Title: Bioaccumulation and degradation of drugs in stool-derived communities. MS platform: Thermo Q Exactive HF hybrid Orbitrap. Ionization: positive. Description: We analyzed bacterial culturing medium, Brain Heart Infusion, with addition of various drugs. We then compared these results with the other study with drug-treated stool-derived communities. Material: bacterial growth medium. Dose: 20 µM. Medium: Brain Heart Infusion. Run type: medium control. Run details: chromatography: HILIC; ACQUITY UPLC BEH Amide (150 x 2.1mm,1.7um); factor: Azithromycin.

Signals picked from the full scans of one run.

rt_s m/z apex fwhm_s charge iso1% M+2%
44 98.0604 4.1e6 2 - - -
44 110.0203 3.7e6 3 - - -
44 122.0966 3.7e6 4 1 9 -
44 241.1698 1.3e6 5 - - -
44 331.9150 1.3e6 3 - - -
44 239.1390 8.5e5 5 - - -
44 233.0956 8.4e5 5 - - -
44 237.1234 6.7e5 5 - - -
44 368.9025 5.3e5 2 - - -
44 229.0118 3.9e5 2 - - -
44 511.2553 1.1e6 5 - - -
44 301.0480 9.0e5 2 - - -
44 342.0746 8.1e5 4 - - -
44 132.0657 7.9e5 2 - - -
44 177.1022 6.8e5 4 - - -
44 218.9757 5.9e5 6 - - -
44 176.1182 3.5e5 2 - - -
45 156.0656 3.9e6 3 1 10 -
45 174.0762 2.0e6 3 - - -
45 439.1326 7.3e5 3 - - -
45 112.0182 4.4e5 6 - - -
45 167.1543 3.4e5 9 - - -
45 288.1344 6.5e5 5 - - -
45 211.1442 5.0e5 13 - - -
45 225.1423 3.3e5 2 - - -
46 139.9879 1.2e6 18 - - -
46 111.0205 9.2e5 10 - - -
46 212.0917 6.1e5 8 - - -
46 376.0592 4.3e5 2 - - -
46 226.0121 4.1e5 7 - - -
46 205.1700 4.8e6 5 1 13 -
46 158.0813 2.4e6 5 1 9 -
46 159.9692 2.4e6 14 - - -
46 328.9154 1.5e6 8 - - -
46 97.9691 1.4e6 11 - - -
46 266.1652 1.4e6 6 1 20 -
46 159.1129 1.4e6 7 - - -
46 291.1550 1.3e6 5 - - -
46 317.0302 1.2e6 5 - - -
46 261.1446 1.0e6 6 - - -
46 223.9884 8.6e5 9 - - -
46 296.1353 8.4e5 6 - - -
46 252.1231 7.4e5 8 - - -
46 247.1077 7.4e5 4 - - -
46 235.1078 7.1e5 6 - - -
46 202.1227 6.9e5 64 - - -
46 95.0607 5.7e5 10 - - -
46 280.1809 5.4e5 3 - - -
46 305.8995 5.3e5 5 - - -
46 112.0760 4.0e5 7 - - -
46 111.0555 3.5e5 5 - - -
46 327.0083 3.3e5 11 - - -
47 98.5123 3.1e6 6 - - -
47 176.0918 2.4e6 3 - - -
47 113.9639 2.1e6 13 - - -
47 186.9810 1.4e6 17 - - -
47 200.9958 1.2e6 12 - - -
47 180.1019 1.1e6 3 - - -
47 287.8888 1.0e6 6 - - -
47 358.0567 9.2e5 5 - - -
47 255.1340 8.5e5 7 - - -
47 335.0326 7.0e5 4 - - -
47 109.0763 6.7e5 7 - - -
47 359.2653 6.6e5 3 - - -
47 184.0968 6.2e5 7 - - -
47 130.1592 6.2e5 9 - - -
47 140.9958 5.9e5 14 - - -
47 269.1133 5.4e5 3 - - -
47 283.1652 4.7e5 5 - - -
47 227.9953 4.3e5 2 - - -
47 439.9840 4.2e5 5 - - -
47 455.2865 4.1e5 5 - - -
47 236.0529 4.0e5 4 - - -
47 252.1343 4.0e5 8 - - -
47 330.9160 4.0e5 9 - - -
47 264.9830 3.8e5 2 - - -
47 339.1553 3.5e5 5 - - -
47 138.9954 2.8e6 15 - - -
47 257.1496 2.1e6 5 1 15 -
47 197.0921 1.6e6 3 - - -
47 336.1893 1.1e6 4 - - -
47 211.1264 9.9e5 5 - - -
47 238.1073 9.3e5 4 - - -
47 291.1343 5.9e5 8 - - -
47 214.1071 5.5e5 3 - - -
47 198.0738 4.1e5 2 - - -
47 171.1128 4.0e5 10 - - -
47 473.1165 3.6e5 5 - - -
47 494.2689 3.3e5 5 - - -
47 283.1286 3.3e5 4 - - -
48 180.9898 1.9e6 15 - - -
48 181.9884 8.8e5 13 - - -
48 425.9728 8.2e5 4 - - -
48 319.1401 4.4e5 3 - - -
48 123.0967 3.9e5 5 - - -
48 109.0226 3.6e5 15 - - -
48 110.0651 2.4e6 3 - - -
48 130.0864 1.9e6 6 - - -
48 168.1132 1.6e6 5 - - -
48 437.1168 1.5e6 4 1 22 -
48 321.0694 1.4e6 3 - - -
48 280.0430 1.2e6 4 - - -
48 441.2710 1.0e6 5 1 36 -
48 210.1125 8.0e5 5 - - -
48 224.0117 7.4e5 17 - - -
48 89.5071 7.1e5 15 - - -
48 234.1337 6.7e5 3 - - -
48 327.1552 6.4e5 5 - - -
48 194.1038 6.2e5 5 - - -
48 279.1334 6.2e5 8 - - -
48 396.2129 4.8e5 6 - - -
48 327.1341 4.4e5 8 - - -
48 287.1600 4.1e5 7 - - -
48 478.1437 3.6e5 3 - - -
48 423.1029 1.2e6 4 1 19 -
48 493.2659 9.2e5 5 - - -
48 70.0656 7.6e5 10 - - -
48 345.2217 5.9e5 7 - - -
48 303.1552 4.0e5 5 - - -
48 237.1346 3.7e5 7 - - -
48 178.0863 3.6e5 6 - - -
48 274.2741 3.4e5 9 - - -
49 79.0194 1.3e6 8 - - -
49 267.1326 5.1e5 5 - - -
49 536.1057 4.7e5 3 - - -
49 464.1284 4.4e5 2 - - -
49 268.1291 4.1e5 4 - - -
49 60.0450 3.1e6 13 - - -
49 271.1653 1.4e6 7 1 15 18
49 387.0879 3.7e5 2 - - -
49 175.1190 3.5e5 11 - - -
50 192.0690 1.2e6 6 - - -
50 129.0660 8.3e5 5 - - -
50 153.1023 5.5e5 6 - - -
50 192.0768 5.4e5 7 - - -
50 110.5220 4.4e5 14 - - -
50 307.9789 3.8e5 6 - - -
50 149.0234 3.5e5 60 - - -
50 132.0657 3.3e5 3 - - -
50 88.1125 4.4e6 4 - - -
50 344.2181 2.6e6 8 - - -
50 197.1109 2.6e6 6 - - -
50 299.0326 1.7e6 6 1 16 -
50 245.1497 1.7e6 7 1 16 -
50 340.0591 1.3e6 5 - - -
50 152.0707 1.1e6 7 - - -
50 113.0348 1.1e6 4 - - -
50 466.1407 1.0e6 5 - - -
50 480.1548 8.4e5 3 - - -
50 143.0816 8.1e5 6 - - -
50 187.1077 7.1e5 5 - - -
50 328.1769 6.5e5 5 - - -
50 186.0955 6.2e5 5 - - -
50 337.1397 5.4e5 5 - - -
50 366.2003 4.3e5 6 - - -
50 360.0189 3.8e5 6 - - -
50 720.4530 3.8e5 4 - - -
50 179.0791 3.6e5 4 - - -
50 282.0539 3.4e5 7 - - -
50 249.0057 3.3e5 4 - - -
50 79.0093 9.5e5 5 - - -
50 255.1705 6.3e5 6 - - -
50 294.0536 6.2e5 5 - - -
50 252.0845 5.0e5 4 - - -
50 239.1027 4.1e5 4 - - -
51 115.0868 1.8e6 4 - - -
51 241.1184 4.6e5 9 - - -
51 172.0968 1.6e6 9 - - -
51 285.0169 1.5e6 4 1 16 -
51 326.0434 1.1e6 4 - - -
51 398.0219 1.1e6 6 1 19 -
51 284.1007 6.1e5 6 - - -
51 285.1445 5.5e5 8 - - -
51 305.1133 5.4e5 9 - - -
52 116.1436 1.6e6 15 - - -
52 252.1496 1.6e6 7 1 18 55
52 477.2437 1.4e6 4 1 25 -
52 268.1657 1.3e6 8 - - -
52 266.0903 1.2e6 4 - - -
52 509.1812 1.1e6 4 1 24 -
52 455.2616 1.1e6 4 - - -
52 105.0702 8.3e5 7 - - -
52 141.1023 7.8e5 6 - - -
52 280.0375 7.2e5 4 - - -
52 139.0867 5.6e5 6 - - -
52 223.1805 5.3e5 9 - - -
52 79.0264 5.0e5 9 - - -
52 128.1071 3.5e5 9 - - -
52 136.0619 4.1e6 6 - - -
52 323.0801 1.9e6 6 - - -
52 245.0959 1.1e6 3 - - -
52 74.5233 9.2e5 6 - - -
52 209.1286 7.9e5 7 - - -
52 74.5247 6.4e5 7 - - -
52 99.0556 3.0e6 5 - - -
52 328.0592 1.4e6 6 - - -
52 369.0857 5.7e5 6 - - -
52 481.1384 5.6e5 4 - - -
53 233.1033 7.0e5 6 - - -
53 257.1649 1.4e6 8 1 17 -
